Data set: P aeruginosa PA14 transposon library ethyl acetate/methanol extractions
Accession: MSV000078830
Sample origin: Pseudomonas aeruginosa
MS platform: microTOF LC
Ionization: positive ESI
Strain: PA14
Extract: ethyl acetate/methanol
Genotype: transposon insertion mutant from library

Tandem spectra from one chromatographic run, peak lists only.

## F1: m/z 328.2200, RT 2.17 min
DOMINANT (>40%): [215.141]
INTERMEDIATE (10-40%): [70.064,86.097,183.150,216.144,229.152]
MINOR (<10%): [106.037,114.067,116.065,146.034,167.150,169.130,173.103,179.108,182.968,185.167,190.031,211.142,213.120,230.155,237.098,256.103,283.139,289.091,299.842,304.162,310.072,319.082]

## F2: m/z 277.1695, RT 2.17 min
DOMINANT (>40%): [70.063,183.147,211.143]
INTERMEDIATE (10-40%): [84.045,86.094,115.085,130.049,137.071,147.073,151.124,167.155,169.131,227.103,244.129,264.208]
MINOR (<10%): [71.070,72.082,98.060,110.072,126.055,165.135,170.137,181.136,184.151,194.125,197.119,199.113,212.146]

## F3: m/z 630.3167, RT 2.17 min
DOMINANT (>40%): [244.129]
INTERMEDIATE (10-40%): [147.075,391.199]
MINOR (<10%): [120.080,129.101,227.102,240.133,245.132,275.131,309.192,337.191,369.190,387.202,392.198,456.258,484.248,630.321]

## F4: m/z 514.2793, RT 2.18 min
DOMINANT (>40%): [155.081,284.124,415.219]
INTERMEDIATE (10-40%): [159.078,169.132,187.068,197.128,243.136,244.126,254.152,318.166,416.220,514.274]
MINOR (<10%): [127.087,213.121,229.155,256.127,261.143,262.146,272.161,285.127,300.155,302.137,355.197,383.191,397.207,417.229,477.191]

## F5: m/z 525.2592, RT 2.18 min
DOMINANT (>40%): [244.128]
INTERMEDIATE (10-40%): [147.072,245.136]
MINOR (<10%): [116.084,137.078,171.154,183.146,198.125,211.135,215.136,217.094,227.106,228.112,230.120,235.120,246.146,285.138,302.143,314.167,317.115,337.149,344.126,363.183,379.196,394.166,481.911,482.191,508.260]

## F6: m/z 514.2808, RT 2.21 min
DOMINANT (>40%): [155.082,243.136,284.123,415.219]
INTERMEDIATE (10-40%): [127.087,159.080,169.132,187.070,197.127,229.155,244.129,254.151,256.132,302.133,318.172,383.191,416.222,417.219,514.284]
MINOR (<10%): [70.064,132.101,157.096,188.073,198.133,261.144,285.130,286.132,397.205]

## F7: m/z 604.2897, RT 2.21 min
DOMINANT (>40%): [169.133,227.103,233.129,261.124,326.170,360.193,489.236]
INTERMEDIATE (10-40%): [116.070,136.074,197.127,229.122,234.129,441.236,461.243,490.238,604.298]
MINOR (<10%): [198.132,201.126,209.091,217.129,245.119,262.123,293.114,327.178,342.181,361.196,442.236,462.235]

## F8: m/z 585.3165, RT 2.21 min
DOMINANT (>40%): [226.118,229.121,472.235]
INTERMEDIATE (10-40%): [101.068,157.049,166.096,183.146,198.125,213.097,224.072,227.120,241.080,242.159,244.124,284.127,327.162,339.191,344.179,355.153,357.166,375.175,440.255,454.232,455.219,468.243,473.241,486.259,497.285]

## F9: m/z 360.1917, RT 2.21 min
DOMINANT (>40%): [229.154]
INTERMEDIATE (10-40%): [70.063,116.071,120.080,217.134,263.143]
MINOR (<10%): [86.098,98.053,104.050,110.072,124.073,141.092,153.103,169.093,173.111,179.121,182.095,183.144,185.104,201.103,203.099,230.158,243.143,244.135,247.121,252.114,264.142,317.225]

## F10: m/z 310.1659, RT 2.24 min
DOMINANT (>40%): [217.132,244.164]
INTERMEDIATE (10-40%): [70.067,84.079,120.083,130.086,147.112,148.120,195.060,226.152,300.166]
MINOR (<10%): [104.048,106.044,129.102,131.096,135.093,151.083,181.129,195.987,199.149,201.106,203.081,218.134,227.142,245.156,246.150,274.149,302.176]

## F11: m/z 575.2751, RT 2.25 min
DOMINANT (>40%): [217.135,226.120,245.129,428.216]
INTERMEDIATE (10-40%): [120.080,216.102,323.175,331.162,332.164,429.214]
MINOR (<10%): [70.064,175.091,195.112,198.119,203.081,211.141,218.138,219.138,227.120,230.119,234.108,246.127,247.127,305.164,314.135,324.160,430.220,442.248]

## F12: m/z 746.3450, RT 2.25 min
DOMINANT (>40%): [217.134,244.166]
INTERMEDIATE (10-40%): [129.100,226.150,245.169,259.076,488.289,682.358]
MINOR (<10%): [120.094,147.116,167.081,195.074,197.090,218.132,260.076,292.134,328.133,330.141,356.121,357.119,384.140,391.224,411.204,475.202,489.286,503.190,655.331,683.364]

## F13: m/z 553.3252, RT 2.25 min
DOMINANT (>40%): [211.145,244.129]
INTERMEDIATE (10-40%): [147.076,183.148,212.108,227.105,229.158,230.116,245.123]
MINOR (<10%): [70.065,130.046,131.063,169.134,197.124,225.036,225.136,232.114,239.140,241.159,264.209,283.140,310.216,311.229,314.162,325.188,343.200,407.262,440.254]

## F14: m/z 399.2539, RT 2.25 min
DOMINANT (>40%): [229.155]
INTERMEDIATE (10-40%): [169.059,183.144,230.161,240.170]
MINOR (<10%): [84.043,96.039,115.125,142.063,165.105,171.104,182.081,190.053,207.125,210.145,211.144,213.089,215.080,226.022,238.126,244.158,252.106,266.118,267.109,268.156,275.132,311.117,327.183]

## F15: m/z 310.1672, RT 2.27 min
DOMINANT (>40%): [217.133,244.166]
INTERMEDIATE (10-40%): [70.064,104.050,120.081,129.102,130.086,147.114,226.155,300.171]
MINOR (<10%): [84.080,115.086,121.086,124.081,125.071,131.089,148.113,153.099,181.097,209.127,218.140,227.140,245.153,246.138,264.152,284.170,301.180,304.157]

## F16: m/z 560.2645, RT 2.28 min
DOMINANT (>40%): [245.114]
INTERMEDIATE (10-40%): [141.101,169.096]
MINOR (<10%): [70.062,120.080,170.097,217.131,246.117,298.151,316.165,392.182,489.234]

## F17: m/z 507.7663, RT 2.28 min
DOMINANT (>40%): [217.119,314.174,345.168,363.177]
INTERMEDIATE (10-40%): [70.062,110.071,120.080,155.092,181.096,183.147,190.097,191.080,195.114,207.116,223.116,229.128,235.121,237.118,246.125,266.123,267.137,315.166,328.176,346.152,443.230,473.229,474.214,491.237]

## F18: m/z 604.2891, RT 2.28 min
DOMINANT (>40%): [169.130,197.129,227.104,233.128,261.121,326.172,360.192,489.235]
INTERMEDIATE (10-40%): [70.063,98.061,116.070,120.080,136.075,184.082,185.156,211.149,213.123,229.109,230.109,234.129,244.126,245.116,327.165,361.192,413.212,441.235,461.226,490.234]

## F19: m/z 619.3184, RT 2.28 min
DOMINANT (>40%): [244.166]
INTERMEDIATE (10-40%): [104.051,120.082,147.106,201.102,226.155,227.154,229.102,376.172,391.233,488.282,619.325]
MINOR (<10%): [70.061,126.062,129.100,212.080,217.132,245.140,314.161,358.153,360.189,377.172,378.163,401.212,410.952,489.293,490.287,601.322]

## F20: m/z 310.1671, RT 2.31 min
DOMINANT (>40%): [147.112,217.134,244.165]
INTERMEDIATE (10-40%): [70.063,84.080,120.082,130.086,153.104,226.154,245.161,300.169]
MINOR (<10%): [98.058,101.104,102.104,104.051,115.083,116.070,121.084,125.071,127.886,129.098,148.115,188.119,215.122,218.136,227.141,248.098,289.123]

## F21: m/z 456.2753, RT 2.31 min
DOMINANT (>40%): [197.127,198.124,226.119,242.150,243.135,260.160,357.215]
INTERMEDIATE (10-40%): [101.068,115.087,132.102,169.133,244.132,307.179,340.186]
MINOR (<10%): [86.093,138.095,196.147,211.140,213.119,215.133,227.118,245.126,261.154,263.142,326.182,344.184,358.217,360.197]

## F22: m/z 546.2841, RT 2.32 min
DOMINANT (>40%): [233.129,261.126,279.131]
INTERMEDIATE (10-40%): [143.121,171.114,234.135,244.140,262.128,376.188,377.187]
MINOR (<10%): [116.071,136.071,217.129,229.150,230.103,243.133,245.109,250.110,261.241,268.173,315.661,324.123,332.161,337.142,357.212,432.244,457.286,472.247]

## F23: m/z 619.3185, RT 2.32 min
DOMINANT (>40%): [244.165,376.166]
INTERMEDIATE (10-40%): [104.051,120.080,201.108,217.135,226.153,229.097,245.157,263.138,274.159,302.141,314.175,322.667,358.164,377.173,391.228,407.651,409.297,488.284]
MINOR (<10%): [86.092,136.072,213.121,218.138,310.139,333.252,451.240,601.307]

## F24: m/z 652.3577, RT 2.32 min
DOMINANT (>40%): [314.172]
INTERMEDIATE (10-40%): [217.119,226.121,310.215,315.172,339.199]
MINOR (<10%): [70.061,181.102,187.077,198.125,207.100,208.110,213.124,244.146,245.116,246.124,276.172,296.182,316.242,321.186,322.190,355.162,397.217,409.260,419.237,440.259,472.251,634.355]

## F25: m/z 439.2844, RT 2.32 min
DOMINANT (>40%): [183.150,211.144,229.157,326.204]
INTERMEDIATE (10-40%): [213.119]
MINOR (<10%): [70.064,71.066,86.093,104.045,154.075,156.075,166.171,175.126,184.153,186.067,212.144,230.160,246.121,273.790,315.132,323.160,324.229,326.019,327.229,329.196,339.142,342.178,394.199]

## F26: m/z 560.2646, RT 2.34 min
DOMINANT (>40%): [245.114]
INTERMEDIATE (10-40%): [141.100,169.097,246.115]
MINOR (<10%): [70.064,120.080,142.101,170.107,185.164,213.164,217.135,218.132,229.154,247.112,263.136,298.160,316.168,317.174,392.183]

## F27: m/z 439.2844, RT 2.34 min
DOMINANT (>40%): [183.149,211.147,229.154,326.206]
INTERMEDIATE (10-40%): [70.064,86.094,213.128,230.144,324.217]
MINOR (<10%): [74.059,98.057,110.072,116.073,126.051,167.114,184.156,185.138,195.103,198.113,199.104,212.147,215.146,234.114,238.091,239.134,255.176,258.117,296.102]

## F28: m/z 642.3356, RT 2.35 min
DOMINANT (>40%): [226.118,330.178,355.164,357.170,472.240]
INTERMEDIATE (10-40%): [86.098,115.083,185.160,198.124,229.140,239.874,241.080,244.137,263.138,266.154,298.140,312.159,313.150,339.135,340.165,356.160,358.168,375.173,428.137,454.215,455.215,459.184,473.240]

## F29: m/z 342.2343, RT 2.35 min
DOMINANT (>40%): [229.156]
INTERMEDIATE (10-40%): [70.064,230.154]
MINOR (<10%): [86.092,129.064,147.083,155.121,173.095,182.098,183.104,184.030,185.017,195.077,197.139,199.077,214.109,221.038,231.083,244.128,247.195,251.089,255.104,265.148,272.134,283.118,285.784,324.169,334.242]

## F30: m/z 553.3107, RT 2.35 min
DOMINANT (>40%): [212.104,229.155,230.116]
INTERMEDIATE (10-40%): [167.082,183.153,184.112,211.142,244.131,309.140,325.185,440.250]
MINOR (<10%): [86.092,115.090,195.080,213.120,239.142,240.131,267.141,283.145,307.176,310.150,326.187,329.187,343.208,394.258,441.267,449.698,536.306]
